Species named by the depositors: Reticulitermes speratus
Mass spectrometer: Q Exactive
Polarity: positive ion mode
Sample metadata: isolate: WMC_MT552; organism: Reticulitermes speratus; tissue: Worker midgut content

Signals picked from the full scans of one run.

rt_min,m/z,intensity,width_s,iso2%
57.72,263.051,3.1e4,133,-
57.72,330.079,2.8e4,67,-
57.72,361.993,2.4e4,143,-
57.79,527.860,2.6e4,138,-
57.79,509.850,2.4e4,52,-
57.83,344.105,2.3e4,64,-
57.83,429.810,2.2e4,101,-
57.87,304.310,2.4e4,9,-
57.87,516.055,2.3e4,93,-
57.87,373.999,2.3e4,117,-
57.91,304.266,6.6e4,54,-
57.94,414.270,2.3e4,214,-
57.98,304.263,3.8e4,21,-
57.98,465.867,3.1e4,43,-
57.98,229.143,3.0e4,249,-
57.98,304.187,2.6e4,20,-
58.06,601.969,4.0e4,55,-
58.06,325.292,3.9e4,139,-
58.10,541.947,7.7e4,124,-
58.10,472.841,5.8e4,124,-
58.10,278.101,3.9e4,217,-
58.10,529.858,3.3e4,108,-
58.10,589.895,2.6e4,64,-
58.10,376.983,2.4e4,129,-
58.10,587.862,2.3e4,18,-
58.10,626.777,2.3e4,57,-
58.10,527.907,2.2e4,79,-
58.13,352.119,3.0e4,106,-
58.13,381.019,2.5e4,45,-
58.13,366.004,2.5e4,95,-
58.13,538.749,2.2e4,62,-
58.17,631.963,6.7e4,217,-
58.17,349.998,2.2e4,234,-
58.17,403.002,2.1e4,41,-
58.20,295.152,7.1e4,437,-
58.20,687.878,6.7e4,15,-
58.20,292.153,3.5e4,249,-
58.20,359.947,2.6e4,95,-
58.20,354.933,2.4e4,163,-
58.20,417.978,2.3e4,53,-
